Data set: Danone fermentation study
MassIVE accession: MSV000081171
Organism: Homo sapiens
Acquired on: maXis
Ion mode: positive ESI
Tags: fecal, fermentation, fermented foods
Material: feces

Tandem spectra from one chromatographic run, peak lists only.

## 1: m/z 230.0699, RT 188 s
77.0387,"2"; 95.0495,"4"; 100.9904,"3"; 105.0332,"61"; 106.0375,"6"; 109.0266,"3"; 115.0537,"2"; 116.9992,"3"; 119.0014,"2"; 124.0463,"2"; 149.0592,"25"; 150.0608,"15"; 160.9928,"8"; 163.0258,"7"; 178.9305,"2"; 178.9719,"2"; 179.0033,"10"; 180.0031,"3"; 181.0384,"2"; 191.0679,"2"; 197.0104,"16"; 198.0174,"2"; 203.0783,"2"; 207.0530,"4"; 212.0948,"6"; 213.0758,"2"; 214.9874,"2"; 215.0219,"27"; 216.0297,"5"; 217.0223,"3"; 220.1000,"2"; 225.0412,"3"; 225.0647,"2"; 227.0752,"2"; 228.1653,"2"; 230.0701,"100"

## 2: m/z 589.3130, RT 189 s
89.0586,"13"; 98.1239,"2"; 128.0663,"2"; 133.0832,"7"; 134.0891,"1"; 177.1175,"1"; 217.1056,"2"; 221.1439,"2"; 225.0697,"2"; 243.1187,"2"; 252.0875,"2"; 261.1299,"2"; 291.1295,"2"; 305.1580,"2"; 331.1716,"2"; 332.1758,"2"; 337.1050,"3"; 349.1931,"2"; 363.1125,"2"; 393.2126,"4"; 398.1721,"3"; 421.1604,"2"; 429.2100,"1"; 437.2422,"4"; 438.2358,"2"; 503.2445,"2"; 514.1282,"2"; 570.1909,"1"; 578.3267,"16"; 578.8278,"14"; 579.3264,"5"; 586.2487,"4"; 586.3076,"15"; 586.8094,"12"; 587.3013,"3"; 589.3129,"100"

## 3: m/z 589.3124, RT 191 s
87.0462,"8"; 89.0575,"33"; 111.0491,"4"; 131.0705,"5"; 133.0851,"34"; 155.0674,"7"; 174.0909,"4"; 177.1114,"10"; 183.1080,"4"; 199.0979,"5"; 201.1104,"4"; 217.1014,"8"; 223.1109,"4"; 225.1264,"4"; 229.0746,"7"; 251.0274,"4"; 261.1441,"4"; 267.1231,"4"; 272.1524,"4"; 283.1770,"7"; 287.1482,"6"; 301.0907,"3"; 331.1785,"4"; 338.1221,"5"; 338.1991,"3"; 349.1819,"4"; 393.2014,"4"; 415.1725,"4"; 415.2634,"4"; 481.2701,"4"; 567.3221,"5"; 578.3176,"10"; 578.8176,"9"; 586.3004,"26"; 587.3238,"13"; 589.3157,"100"

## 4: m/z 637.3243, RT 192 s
87.0446,"3"; 133.0837,"2"; 269.1255,"6"; 270.1299,"5"; 271.1441,"8"; 284.1451,"2"; 285.1566,"7"; 299.1744,"4"; 323.1389,"2"; 329.1482,"6"; 337.1031,"4"; 343.1640,"54"; 344.1725,"100"; 345.1757,"18"; 346.1705,"2"; 391.1967,"2"; 396.2283,"3"; 469.2567,"11"; 470.2603,"4"; 512.2358,"10"; 513.2336,"3"; 633.8395,"28"; 634.2667,"3"; 634.3453,"7"; 634.8442,"6"; 637.3218,"77"

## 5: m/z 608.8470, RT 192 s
81.0348,"12"; 89.0590,"65"; 133.0846,"66"; 134.0844,"11"; 137.0605,"11"; 149.0679,"10"; 175.0876,"14"; 177.1112,"19"; 195.1201,"14"; 267.1564,"10"; 283.1747,"14"; 287.1434,"21"; 305.1544,"14"; 309.1920,"11"; 310.9374,"9"; 337.1015,"16"; 345.1869,"11"; 349.6934,"10"; 365.1369,"20"; 372.2280,"9"; 375.2013,"12"; 393.2057,"16"; 437.2404,"37"; 463.2577,"9"; 516.1668,"9"; 519.1885,"9"; 591.2945,"9"; 597.8512,"14"; 598.3613,"13"; 600.3333,"100"; 600.8324,"54"; 601.2577,"10"; 601.3425,"13"; 601.8358,"10"; 606.3605,"9"; 607.2776,"10"

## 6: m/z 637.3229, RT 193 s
89.0593,"7"; 133.0851,"6"; 177.1082,"3"; 195.0989,"2"; 198.1191,"2"; 211.1228,"2"; 233.0708,"2"; 239.1518,"3"; 269.1275,"5"; 271.1443,"10"; 272.1455,"2"; 284.1525,"2"; 285.1563,"9"; 299.1716,"4"; 323.1414,"3"; 329.1524,"3"; 343.1644,"51"; 344.1717,"71"; 345.1717,"19"; 346.1798,"2"; 381.1776,"2"; 425.2136,"2"; 468.2472,"2"; 469.2245,"3"; 469.2597,"10"; 470.2643,"4"; 485.1317,"2"; 512.2353,"6"; 513.2366,"6"; 633.3495,"6"; 633.8398,"49"; 634.3420,"37"; 634.8448,"16"; 634.9089,"2"; 635.3308,"3"; 637.3239,"100"

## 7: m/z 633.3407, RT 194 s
89.0592,"6"; 131.0755,"2"; 133.0849,"7"; 157.0840,"2"; 177.1111,"5"; 189.0501,"2"; 195.1225,"2"; 251.0832,"2"; 261.1363,"4"; 283.1818,"2"; 285.1562,"2"; 287.1462,"3"; 305.1551,"2"; 323.1894,"2"; 327.1988,"2"; 337.1041,"3"; 343.1642,"6"; 344.1710,"10"; 349.1799,"4"; 393.2110,"3"; 437.2348,"2"; 459.2507,"2"; 481.2609,"5"; 521.2629,"2"; 525.2827,"3"; 609.2780,"2"; 613.3319,"2"; 622.3486,"17"; 622.8507,"16"; 623.3497,"9"; 623.8506,"2"; 630.3322,"23"; 630.8522,"16"; 631.2813,"2"; 631.3594,"12"; 633.3399,"100"

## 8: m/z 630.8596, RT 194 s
89.0585,"64"; 129.0535,"10"; 133.0849,"49"; 177.1123,"33"; 217.1038,"11"; 251.0841,"14"; 261.1335,"8"; 303.0989,"7"; 305.1597,"9"; 331.1826,"10"; 331.6765,"8"; 332.1800,"8"; 337.1272,"12"; 349.1795,"20"; 349.6843,"8"; 375.2024,"11"; 393.2097,"19"; 437.2353,"31"; 476.3225,"8"; 481.2717,"20"; 503.2482,"8"; 525.2895,"8"; 539.1521,"8"; 542.2680,"8"; 543.2888,"8"; 569.3268,"10"; 611.3662,"17"; 611.8583,"21"; 619.8702,"16"; 622.3465,"100"; 622.7744,"8"; 622.8461,"58"; 623.3495,"24"; 625.3032,"8"; 627.3483,"8"; 628.3823,"16"

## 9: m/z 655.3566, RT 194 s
89.0599,"24"; 133.0843,"30"; 177.1136,"7"; 195.1206,"5"; 210.0965,"4"; 251.0811,"6"; 337.1039,"39"; 338.1057,"26"; 339.1177,"8"; 343.1247,"4"; 349.1674,"6"; 371.2242,"4"; 393.2050,"4"; 394.0092,"4"; 416.1924,"5"; 429.1537,"5"; 437.2258,"5"; 463.2642,"7"; 481.2692,"5"; 484.3423,"4"; 504.2585,"4"; 517.4819,"4"; 525.2853,"4"; 547.2682,"4"; 551.3138,"4"; 569.3029,"4"; 608.8453,"4"; 622.3685,"7"; 644.3660,"18"; 644.8704,"11"; 652.2940,"4"; 652.3438,"24"; 652.8431,"9"; 653.3521,"13"; 653.8409,"5"; 655.3541,"100"

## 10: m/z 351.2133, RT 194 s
77.0368,"4"; 97.1065,"4"; 100.1122,"5"; 120.0931,"5"; 126.0925,"4"; 148.0780,"5"; 151.0706,"4"; 167.0691,"9"; 169.0945,"4"; 175.1181,"5"; 182.0674,"6"; 185.1154,"5"; 203.1396,"4"; 205.1243,"5"; 215.0804,"4"; 224.9275,"5"; 227.2324,"5"; 235.0764,"6"; 237.0993,"4"; 247.0656,"4"; 273.1591,"4"; 277.1001,"5"; 279.0623,"4"; 285.0657,"5"; 293.1390,"5"; 303.3151,"5"; 305.0787,"4"; 305.1364,"5"; 307.1326,"4"; 307.8143,"6"; 332.1599,"5"; 336.1773,"4"; 341.0868,"6"; 349.1675,"17"; 349.2032,"15"; 351.2090,"100"

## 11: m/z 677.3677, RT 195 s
89.0585,"10"; 133.0875,"6"; 199.0623,"6"; 221.0774,"3"; 261.1224,"5"; 269.1071,"4"; 289.1010,"5"; 309.1970,"4"; 321.1212,"4"; 331.0437,"3"; 335.1848,"4"; 337.1037,"33"; 338.1133,"8"; 351.1448,"4"; 363.1843,"3"; 365.0879,"4"; 365.1344,"48"; 366.1387,"9"; 403.1219,"4"; 420.2396,"4"; 435.1492,"5"; 437.2288,"5"; 525.2951,"4"; 569.3137,"5"; 652.3645,"9"; 655.3524,"4"; 661.2870,"4"; 666.3716,"23"; 666.8721,"9"; 667.3812,"6"; 674.3566,"7"; 674.8649,"11"; 675.3041,"4"; 675.3798,"16"; 675.8000,"4"; 677.3676,"100"

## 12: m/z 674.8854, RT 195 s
89.0584,"66"; 111.0479,"18"; 129.0542,"17"; 133.0867,"62"; 151.0465,"16"; 180.1001,"16"; 219.1255,"15"; 233.0737,"15"; 253.2021,"15"; 265.2467,"16"; 313.1640,"15"; 335.1801,"18"; 337.1059,"65"; 337.2018,"16"; 352.8034,"17"; 361.1595,"16"; 365.1317,"100"; 365.1942,"17"; 366.1457,"26"; 393.2076,"31"; 481.2673,"22"; 514.6820,"15"; 516.1407,"15"; 526.6346,"16"; 566.8504,"20"; 578.6475,"22"; 589.3098,"15"; 641.8994,"17"; 644.8632,"23"; 655.3945,"33"; 661.2394,"15"; 663.8998,"44"; 666.3834,"69"; 666.8784,"78"; 667.3814,"21"; 674.8873,"69"

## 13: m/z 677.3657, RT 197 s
89.0599,"8"; 133.0847,"9"; 177.1105,"3"; 178.1174,"2"; 180.1014,"1"; 207.0535,"2"; 221.1363,"2"; 239.1490,"1"; 261.1276,"2"; 265.1587,"2"; 283.1454,"1"; 305.1604,"2"; 328.2027,"1"; 337.1051,"7"; 349.1706,"2"; 365.1376,"12"; 366.1401,"3"; 393.2088,"2"; 419.2329,"1"; 437.2323,"3"; 481.2581,"2"; 525.2861,"2"; 551.3058,"1"; 622.3386,"1"; 666.3731,"26"; 666.8799,"13"; 667.3154,"1"; 667.3757,"6"; 667.8776,"3"; 673.8366,"1"; 674.3536,"20"; 674.8693,"13"; 675.2463,"1"; 675.2976,"1"; 675.3902,"11"; 677.3657,"100"

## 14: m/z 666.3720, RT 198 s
84.0829,"16"; 89.0586,"63"; 90.0602,"12"; 95.0514,"15"; 133.0846,"100"; 173.0817,"11"; 177.0734,"13"; 177.1117,"43"; 239.1578,"13"; 261.1274,"17"; 281.1642,"12"; 283.1743,"18"; 285.0296,"11"; 305.1605,"25"; 310.0697,"12"; 322.1425,"11"; 328.6962,"12"; 331.1731,"12"; 337.1036,"30"; 349.1809,"21"; 351.1817,"21"; 365.1343,"17"; 382.7131,"11"; 393.2101,"17"; 437.2420,"35"; 481.2534,"21"; 492.7854,"13"; 511.1254,"11"; 633.3768,"17"; 653.3455,"11"; 655.3760,"40"; 655.8902,"37"; 656.3764,"13"; 663.8985,"24"; 664.3938,"30"; 666.3729,"81"

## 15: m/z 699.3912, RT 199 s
81.0322,"8"; 89.0594,"44"; 133.0850,"46"; 134.0876,"8"; 155.0632,"8"; 177.1058,"15"; 178.1119,"13"; 195.1036,"8"; 195.1281,"9"; 225.0665,"10"; 233.0785,"9"; 305.1616,"21"; 309.1598,"9"; 309.1869,"10"; 323.1390,"11"; 335.3829,"9"; 337.1082,"14"; 349.1809,"12"; 393.2125,"15"; 432.5048,"7"; 437.2384,"18"; 481.2564,"12"; 491.2331,"9"; 525.2948,"10"; 547.2817,"9"; 558.8517,"9"; 572.1998,"8"; 688.3928,"100"; 688.8909,"95"; 689.3893,"15"; 689.9062,"8"; 690.3843,"10"; 696.3702,"78"; 696.7500,"10"; 696.8819,"67"; 697.4074,"66"

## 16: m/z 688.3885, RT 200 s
89.0588,"66"; 111.0460,"15"; 131.0738,"22"; 133.0882,"65"; 134.0898,"23"; 173.0764,"14"; 177.1114,"45"; 217.1044,"20"; 221.1371,"18"; 305.1548,"26"; 337.1054,"14"; 349.1755,"27"; 350.1973,"14"; 367.2026,"20"; 369.1005,"14"; 371.2353,"14"; 375.1968,"15"; 393.2058,"20"; 417.2182,"17"; 437.2337,"26"; 463.2474,"19"; 481.2633,"18"; 500.7949,"14"; 507.8091,"14"; 525.2867,"44"; 526.3007,"14"; 544.1956,"14"; 609.1973,"14"; 611.3245,"14"; 666.8905,"22"; 677.4033,"20"; 677.8967,"23"; 685.8999,"25"; 686.3679,"16"; 686.4064,"23"; 688.3872,"100"

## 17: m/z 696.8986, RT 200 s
87.0451,"21"; 89.0591,"94"; 131.0741,"20"; 133.0851,"53"; 155.0676,"11"; 177.1126,"71"; 211.0692,"10"; 221.1319,"14"; 233.0679,"19"; 239.1523,"12"; 282.0695,"10"; 283.1786,"13"; 285.1232,"10"; 287.1496,"20"; 309.6711,"14"; 323.1809,"10"; 331.1740,"12"; 337.0992,"16"; 349.1809,"10"; 379.2096,"14"; 437.2330,"27"; 481.2621,"24"; 500.0803,"13"; 525.2825,"27"; 545.3345,"10"; 677.3965,"20"; 678.3955,"12"; 685.9100,"16"; 686.4028,"18"; 686.9321,"18"; 688.3882,"59"; 688.8819,"46"; 689.3856,"20"; 694.4471,"16"; 694.9200,"20"; 696.8897,"100"

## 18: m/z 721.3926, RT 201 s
87.0465,"1"; 89.0570,"6"; 90.0633,"2"; 133.0838,"8"; 177.1082,"3"; 181.0498,"2"; 221.1351,"2"; 231.1355,"1"; 233.0679,"1"; 283.1592,"1"; 287.1417,"2"; 305.1529,"2"; 319.1504,"2"; 343.1101,"2"; 349.1803,"4"; 350.1889,"1"; 365.1525,"3"; 372.2330,"2"; 393.2095,"2"; 437.2315,"2"; 439.2424,"2"; 481.2621,"2"; 525.2883,"3"; 569.3254,"2"; 595.3324,"1"; 613.3441,"2"; 688.3948,"2"; 710.3380,"3"; 710.4047,"15"; 710.9045,"18"; 711.3995,"10"; 717.8965,"2"; 718.3854,"16"; 718.9006,"25"; 719.4015,"17"; 721.3938,"100"

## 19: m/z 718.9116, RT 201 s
87.0427,"21"; 89.0605,"68"; 133.0852,"46"; 155.0691,"12"; 177.1117,"15"; 221.1378,"19"; 239.1469,"18"; 261.1284,"26"; 265.1614,"11"; 283.1733,"17"; 305.1572,"22"; 349.1713,"15"; 382.2215,"12"; 393.1429,"13"; 393.2061,"19"; 403.0994,"12"; 437.2407,"23"; 503.3080,"18"; 514.2532,"11"; 525.2882,"20"; 542.1678,"16"; 569.3160,"11"; 684.1654,"13"; 699.4121,"12"; 703.7313,"12"; 707.9136,"25"; 708.4277,"58"; 708.8988,"12"; 710.3980,"100"; 710.8561,"16"; 710.8995,"58"; 711.4115,"42"; 711.8947,"12"; 716.4431,"26"; 716.9363,"25"; 718.9102,"94"

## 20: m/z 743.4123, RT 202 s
89.0607,"7"; 133.0873,"20"; 137.0608,"4"; 175.0967,"4"; 177.1115,"13"; 199.0929,"3"; 201.1167,"3"; 207.0564,"4"; 219.0528,"3"; 259.1174,"3"; 277.0909,"7"; 282.0785,"3"; 305.0748,"3"; 321.1287,"3"; 327.1971,"4"; 337.1022,"8"; 388.1406,"4"; 415.2579,"5"; 419.2220,"3"; 429.1254,"4"; 437.2287,"6"; 481.2506,"5"; 482.2640,"3"; 539.7188,"3"; 591.3096,"4"; 711.3923,"3"; 726.2045,"3"; 732.3658,"3"; 732.4164,"26"; 732.9190,"15"; 733.4185,"7"; 740.2227,"4"; 740.3984,"28"; 740.9214,"33"; 741.4250,"19"; 743.4036,"100"

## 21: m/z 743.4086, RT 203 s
87.0464,"2"; 89.0587,"7"; 91.0641,"2"; 133.0854,"15"; 177.1126,"7"; 217.1084,"3"; 239.1521,"3"; 265.1376,"2"; 305.1506,"2"; 331.1719,"4"; 337.1029,"3"; 338.1073,"2"; 393.2166,"2"; 423.1248,"2"; 427.1327,"3"; 437.2386,"8"; 459.2650,"3"; 481.2531,"3"; 507.2784,"3"; 525.2823,"3"; 569.3184,"3"; 613.3822,"4"; 683.1633,"3"; 688.4020,"3"; 710.3709,"2"; 732.4169,"28"; 732.9164,"14"; 733.4155,"12"; 733.8965,"3"; 740.2480,"3"; 740.3461,"3"; 740.4036,"28"; 740.9219,"42"; 741.3411,"3"; 741.4216,"23"; 743.4074,"100"

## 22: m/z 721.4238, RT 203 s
89.0589,"76"; 131.0746,"22"; 133.0847,"100"; 135.0798,"14"; 137.0951,"15"; 175.0956,"17"; 177.1129,"54"; 181.0501,"16"; 221.1406,"33"; 222.1381,"17"; 239.1772,"15"; 288.1514,"18"; 288.1748,"20"; 297.1755,"16"; 305.1555,"13"; 344.1189,"13"; 371.0960,"16"; 375.2026,"28"; 383.2238,"13"; 437.2395,"26"; 459.2801,"14"; 468.1463,"13"; 473.2142,"14"; 507.2766,"21"; 526.2946,"13"; 602.3569,"22"; 657.3773,"20"; 673.2240,"14"; 708.9951,"17"; 710.4007,"21"; 710.8985,"26"; 711.4005,"40"; 718.3862,"35"; 718.9032,"97"; 719.3841,"49"; 719.4207,"52"

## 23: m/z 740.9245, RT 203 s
89.0595,"45"; 90.0658,"8"; 133.0856,"43"; 176.0783,"9"; 177.1121,"21"; 193.0751,"8"; 199.0948,"11"; 221.1357,"8"; 277.0991,"9"; 281.1214,"8"; 284.1801,"8"; 337.0988,"9"; 339.9872,"10"; 349.1766,"10"; 375.2084,"11"; 405.0324,"9"; 427.1436,"10"; 437.1695,"8"; 437.2322,"9"; 481.2574,"10"; 525.2872,"9"; 569.3280,"8"; 635.3215,"8"; 638.2377,"10"; 671.4345,"9"; 690.9274,"8"; 729.9269,"16"; 730.4329,"9"; 730.9002,"8"; 732.4188,"59"; 732.9097,"46"; 733.4164,"20"; 733.9398,"9"; 738.4393,"11"; 738.9559,"9"; 740.9258,"100"

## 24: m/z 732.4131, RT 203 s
89.0567,"28"; 91.0671,"11"; 95.0498,"13"; 133.0857,"72"; 137.0623,"16"; 177.0550,"19"; 177.1050,"20"; 281.0492,"12"; 305.1566,"13"; 327.2061,"11"; 369.2298,"12"; 393.2245,"15"; 399.2067,"13"; 405.1835,"13"; 424.2422,"12"; 427.1524,"12"; 481.2552,"17"; 482.2679,"14"; 483.2686,"12"; 525.2830,"26"; 526.2829,"15"; 529.2302,"16"; 531.5829,"13"; 568.1852,"11"; 569.3128,"19"; 627.0015,"13"; 657.3869,"12"; 674.2122,"12"; 721.4277,"21"; 721.9185,"16"; 729.2739,"15"; 729.4836,"13"; 729.9377,"36"; 730.2834,"14"; 730.4413,"17"; 732.4118,"100"

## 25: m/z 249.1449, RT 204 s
93.0686,"5"; 105.0311,"5"; 128.0595,"6"; 129.0610,"4"; 152.0789,"5"; 153.0584,"5"; 161.0956,"4"; 179.0003,"4"; 182.9734,"4"; 188.1035,"5"; 193.0296,"4"; 197.0086,"3"; 204.0323,"3"; 209.0305,"3"; 211.0594,"3"; 213.1428,"4"; 213.9813,"4"; 221.0955,"4"; 240.0304,"4"; 245.7735,"6"; 249.1454,"100"

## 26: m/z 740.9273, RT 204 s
89.0592,"53"; 113.0635,"14"; 117.9556,"14"; 121.0882,"13"; 133.0867,"100"; 138.0535,"13"; 139.0440,"12"; 164.0812,"15"; 177.1115,"36"; 189.0376,"12"; 221.1458,"14"; 239.1489,"19"; 261.0811,"12"; 261.1322,"20"; 262.1049,"12"; 309.1944,"14"; 337.1017,"14"; 338.1904,"13"; 383.0047,"12"; 404.2142,"15"; 404.7421,"13"; 415.2699,"13"; 419.2236,"20"; 425.1325,"13"; 437.2396,"19"; 450.1719,"12"; 481.2565,"13"; 525.1111,"14"; 613.3319,"12"; 718.3870,"16"; 729.9306,"20"; 730.4280,"21"; 732.3992,"46"; 732.9273,"34"; 733.4338,"13"; 740.9270,"84"

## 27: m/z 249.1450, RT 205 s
107.0454,"2"; 119.0871,"2"; 133.1027,"2"; 134.0592,"2"; 160.2017,"2"; 160.9866,"2"; 173.0736,"3"; 179.0743,"2"; 180.0539,"3"; 183.0344,"2"; 184.9985,"3"; 192.1042,"2"; 196.0546,"2"; 210.0668,"3"; 212.0939,"2"; 213.1435,"3"; 215.0195,"2"; 217.0449,"2"; 218.0879,"2"; 219.0879,"2"; 221.1177,"2"; 222.1419,"2"; 231.2218,"3"; 247.0725,"2"; 249.1452,"100"

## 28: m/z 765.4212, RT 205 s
89.0612,"35"; 111.0472,"9"; 121.0415,"5"; 129.0582,"5"; 132.0706,"5"; 133.0848,"15"; 181.0488,"11"; 204.0842,"5"; 287.1508,"5"; 289.2013,"5"; 331.1747,"7"; 371.2241,"9"; 372.1094,"5"; 413.4691,"6"; 420.2260,"5"; 422.2367,"5"; 437.2288,"5"; 438.2418,"7"; 440.1055,"6"; 467.1679,"5"; 481.2654,"9"; 525.2797,"6"; 559.9283,"5"; 594.2635,"6"; 613.3378,"6"; 653.3635,"6"; 690.3975,"6"; 754.4328,"22"; 754.9383,"11"; 755.4229,"9"; 755.9191,"7"; 762.1677,"7"; 762.4072,"18"; 762.9324,"27"; 763.4370,"40"; 765.4193,"100"

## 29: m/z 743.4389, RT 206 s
87.0403,"27"; 89.0602,"100"; 131.0730,"34"; 132.0999,"27"; 133.0824,"34"; 134.0894,"44"; 149.0623,"33"; 149.0762,"37"; 175.0380,"27"; 177.1127,"59"; 179.0734,"30"; 223.1401,"28"; 239.1120,"34"; 239.1422,"39"; 285.9907,"31"; 301.1731,"32"; 305.1407,"33"; 321.0887,"41"; 351.1958,"26"; 437.2332,"40"; 455.0004,"31"; 458.2463,"32"; 463.2534,"43"; 522.1086,"29"; 530.1508,"28"; 562.8122,"37"; 564.7290,"31"; 596.3365,"35"; 603.3483,"27"; 627.0746,"30"; 629.1810,"27"; 709.7263,"31"; 732.9141,"29"; 740.3219,"29"; 740.9216,"60"; 741.9279,"63"

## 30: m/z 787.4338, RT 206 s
89.0558,"4"; 133.0866,"12"; 180.1080,"4"; 205.0467,"3"; 314.1043,"3"; 331.2142,"3"; 344.1799,"3"; 373.8834,"3"; 411.6601,"3"; 434.2349,"3"; 437.2357,"7"; 438.2390,"4"; 480.6960,"3"; 482.2666,"3"; 503.2480,"3"; 519.1520,"3"; 523.0840,"3"; 594.0668,"3"; 725.9752,"3"; 732.4149,"3"; 745.4357,"3"; 762.4117,"3"; 768.7492,"3"; 776.4432,"10"; 776.9423,"13"; 777.4377,"4"; 783.2359,"4"; 784.2745,"4"; 784.4274,"15"; 784.5003,"5"; 784.9479,"40"; 785.2454,"7"; 785.2986,"4"; 785.4608,"31"; 785.7047,"3"; 787.4364,"100"

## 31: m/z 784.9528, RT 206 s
89.0613,"47"; 96.0570,"28"; 175.0338,"17"; 177.1138,"32"; 199.1019,"16"; 216.9918,"18"; 233.0777,"22"; 251.0798,"17"; 277.0953,"19"; 295.1127,"21"; 315.1232,"19"; 420.1342,"20"; 437.2354,"29"; 441.1543,"17"; 481.2523,"35"; 507.3010,"19"; 525.2786,"28"; 535.5588,"18"; 593.2256,"21"; 594.5899,"17"; 679.3585,"19"; 680.6429,"23"; 726.7790,"19"; 766.9636,"31"; 773.9543,"32"; 774.4515,"51"; 775.8118,"18"; 776.4427,"49"; 776.9366,"57"; 777.4624,"23"; 777.9462,"36"; 782.4678,"35"; 782.9586,"31"; 783.2609,"64"; 783.4030,"19"; 784.9634,"100"

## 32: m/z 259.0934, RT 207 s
123.1177,"2"; 125.0946,"3"; 127.0760,"2"; 143.1080,"2"; 144.1044,"2"; 177.1314,"2"; 219.0958,"3"; 221.1172,"3"; 230.1427,"2"; 240.0691,"2"; 241.1421,"2"; 242.1174,"2"; 248.0481,"2"; 249.0488,"3"; 259.0922,"100"

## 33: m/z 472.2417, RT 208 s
108.0388,"8"; 110.0690,"7"; 120.0823,"7"; 126.0279,"8"; 126.0912,"14"; 139.0392,"7"; 144.0784,"7"; 163.0750,"13"; 168.0627,"9"; 168.0989,"15"; 169.0798,"8"; 180.1025,"100"; 191.1077,"11"; 251.0766,"7"; 267.0419,"7"; 273.0698,"7"; 280.0995,"7"; 285.0862,"7"; 285.1395,"13"; 293.1844,"28"; 303.1671,"46"; 304.1783,"9"; 316.0848,"7"; 330.1329,"8"; 337.1620,"11"; 345.1384,"22"; 347.1558,"38"; 348.1681,"18"; 349.1578,"11"; 388.3091,"7"; 399.2314,"9"; 443.7455,"8"; 469.2423,"10"; 470.1645,"17"; 470.2648,"8"; 472.2480,"80"

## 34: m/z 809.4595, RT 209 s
83.0898,"9"; 97.0289,"10"; 133.0667,"13"; 133.0805,"16"; 155.0698,"12"; 227.1022,"12"; 253.0369,"9"; 255.0562,"9"; 257.1616,"14"; 258.0570,"10"; 261.1368,"9"; 266.1695,"14"; 295.0666,"15"; 306.1508,"10"; 327.1955,"25"; 354.0450,"11"; 375.1988,"9"; 448.7635,"12"; 466.5040,"9"; 469.0243,"9"; 481.2739,"14"; 495.1631,"10"; 564.6586,"11"; 579.1166,"9"; 596.2161,"13"; 631.6202,"14"; 712.5566,"9"; 743.2698,"9"; 798.4254,"12"; 801.2681,"9"; 806.4366,"10"; 806.8268,"9"; 806.9553,"57"; 807.4183,"18"; 807.4676,"30"; 809.4487,"100"

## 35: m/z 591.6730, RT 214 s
80.0532,"5"; 89.0585,"8"; 124.0734,"9"; 166.0864,"11"; 167.0916,"6"; 177.1181,"14"; 178.0818,"7"; 180.1025,"13"; 189.1059,"5"; 191.0620,"7"; 194.1165,"6"; 213.1384,"7"; 221.1434,"7"; 259.0374,"5"; 271.1601,"5"; 272.1516,"6"; 277.1451,"7"; 286.1613,"6"; 323.1870,"6"; 327.1779,"10"; 337.1113,"6"; 344.1693,"18"; 345.1795,"100"; 346.1822,"15"; 359.9886,"6"; 365.1349,"16"; 437.2240,"5"; 470.1974,"6"; 470.2649,"65"; 471.2607,"7"; 525.1812,"6"; 550.0513,"6"; 573.2234,"6"; 574.1899,"6"; 589.3217,"7"; 589.9933,"5"

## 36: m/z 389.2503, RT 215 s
85.1021,"3"; 123.0846,"3"; 137.1034,"4"; 141.0537,"4"; 147.1129,"3"; 160.0524,"3"; 167.0719,"4"; 189.1163,"5"; 198.1199,"4"; 209.1345,"4"; 216.0634,"6"; 217.0812,"35"; 218.0886,"3"; 223.1333,"4"; 231.0693,"4"; 234.0902,"5"; 235.0939,"5"; 238.0914,"5"; 249.0538,"4"; 251.0718,"3"; 251.1324,"3"; 255.1476,"3"; 259.1095,"3"; 261.1024,"3"; 271.1138,"4"; 288.9946,"4"; 305.0638,"4"; 309.0752,"5"; 330.9409,"4"; 352.1719,"3"; 361.2004,"3"; 370.0921,"4"; 383.1698,"4"; 386.2289,"3"; 387.2379,"12"; 389.2512,"100"

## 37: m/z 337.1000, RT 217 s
120.0796,"1"; 137.0425,"1"; 160.9909,"1"; 161.0690,"1"; 165.1374,"1"; 181.0807,"1"; 206.0820,"1"; 208.0685,"1"; 220.1303,"1"; 222.0750,"1"; 246.8580,"1"; 262.1190,"1"; 277.2246,"1"; 291.1625,"1"; 299.1113,"1"; 309.1992,"1"; 314.0692,"1"; 335.1456,"2"; 335.1828,"15"; 335.3263,"1"; 337.1036,"100"

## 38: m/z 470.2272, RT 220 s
116.1075,"6"; 133.0476,"6"; 133.0620,"5"; 138.0561,"5"; 143.1015,"6"; 147.0646,"5"; 166.0291,"7"; 180.1013,"16"; 192.0631,"5"; 200.1279,"6"; 252.0879,"5"; 253.0895,"8"; 257.1421,"6"; 264.0901,"7"; 297.1805,"8"; 316.0688,"6"; 317.0415,"6"; 327.0455,"5"; 327.1338,"11"; 329.2513,"6"; 337.1123,"6"; 337.1416,"7"; 339.1885,"5"; 345.1448,"100"; 346.1589,"16"; 347.1378,"10"; 374.0792,"7"; 375.2487,"6"; 376.0784,"5"; 391.0927,"5"; 395.1811,"6"; 408.1478,"6"; 423.1716,"7"; 446.1643,"5"; 467.2535,"7"; 470.2338,"29"

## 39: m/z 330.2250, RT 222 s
97.0641,"8"; 99.0740,"8"; 105.0326,"15"; 125.0598,"13"; 142.0935,"6"; 149.0571,"100"; 153.0575,"10"; 155.1061,"8"; 160.0696,"7"; 163.0892,"8"; 167.0187,"6"; 169.0148,"8"; 171.0590,"6"; 176.0763,"8"; 181.0827,"7"; 192.0211,"10"; 193.0537,"6"; 209.1141,"29"; 210.1230,"6"; 215.0236,"6"; 226.1570,"10"; 258.1153,"8"; 266.1879,"6"; 271.0949,"8"; 282.1792,"6"; 284.1819,"6"; 285.0646,"6"; 286.1454,"7"; 287.1270,"6"; 295.1893,"27"; 308.9346,"7"; 312.2273,"6"; 313.1647,"6"; 313.2020,"8"; 315.0741,"7"; 315.1290,"6"

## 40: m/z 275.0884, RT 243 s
82.0537,"10"; 105.0318,"5"; 119.0886,"6"; 121.0946,"5"; 133.0717,"5"; 135.1120,"6"; 143.0793,"4"; 151.1135,"8"; 201.0419,"8"; 205.0704,"9"; 208.1204,"7"; 217.1984,"5"; 259.2031,"6"; 261.0034,"4"; 275.0870,"100"
